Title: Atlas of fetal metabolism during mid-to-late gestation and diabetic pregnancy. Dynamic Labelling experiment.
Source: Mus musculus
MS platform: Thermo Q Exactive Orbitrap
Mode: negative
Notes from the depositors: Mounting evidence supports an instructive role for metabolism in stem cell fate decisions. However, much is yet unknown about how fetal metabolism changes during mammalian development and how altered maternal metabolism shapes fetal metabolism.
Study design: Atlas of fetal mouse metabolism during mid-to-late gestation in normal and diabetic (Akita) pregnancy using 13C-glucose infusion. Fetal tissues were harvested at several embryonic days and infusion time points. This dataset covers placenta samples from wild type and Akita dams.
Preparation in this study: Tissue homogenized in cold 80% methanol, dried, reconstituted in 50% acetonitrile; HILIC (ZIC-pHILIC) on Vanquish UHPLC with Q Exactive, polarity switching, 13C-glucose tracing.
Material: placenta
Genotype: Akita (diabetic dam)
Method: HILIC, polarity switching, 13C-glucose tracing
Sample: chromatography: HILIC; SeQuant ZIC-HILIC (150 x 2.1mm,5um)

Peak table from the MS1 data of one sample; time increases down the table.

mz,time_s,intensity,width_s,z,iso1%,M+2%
136.9413,264,9.6e3,26,-,-,-
187.0404,268,1.7e5,19,-,-,-
185.0205,268,1.7e5,26,-,-,-
137.0341,268,4.6e4,35,-,-,-
205.0079,268,4.3e4,22,-,-,-
103.0133,268,4.2e4,16,-,-,-
183.0258,268,3.9e4,28,-,-,-
204.9690,268,2.5e4,13,-,-,-
166.0587,268,2.4e4,87,-,-,-
220.9430,268,2.2e4,13,-,-,-
246.9800,268,2.0e4,13,-,-,-
123.0049,268,1.7e4,16,-,-,-
277.1829,268,1.3e4,94,-,-,-
182.9870,268,1.2e4,90,-,-,-
222.8841,268,1.1e4,16,-,-,-
294.9921,271,1.5e5,16,-,-,-
188.0346,271,8.7e4,19,-,-,-
142.9945,271,6.9e4,28,-,-,-
224.0891,271,5.2e4,28,-,-,-
293.9958,271,4.0e4,12,-,-,-
143.0334,271,3.8e4,70,-,-,-
270.1006,271,2.5e4,22,-,-,-
180.0989,271,2.2e4,19,-,-,-
255.1089,271,2.2e4,29,-,-,-
141.0151,271,1.9e4,19,-,-,-
256.0926,271,1.9e4,19,-,-,-
97.0279,271,1.2e4,13,-,-,-
125.8986,271,1.1e4,32,-,-,-
197.0915,271,1.0e4,19,-,-,-
155.0446,274,1.3e5,28,-,-,-
319.0752,274,1.2e5,16,-,-,-
100.0388,274,9.4e4,19,-,-,-
99.0072,274,9.1e4,22,-,-,-
286.0895,274,4.1e4,28,-,-,-
180.0320,274,3.9e4,47,-,-,-
83.0123,274,3.3e4,50,-,-,-
182.0556,274,3.0e4,25,-,-,-
329.0465,274,2.8e4,15,-,-,-
265.1216,274,2.8e4,12,-,-,-
350.1075,274,2.7e4,25,-,-,-
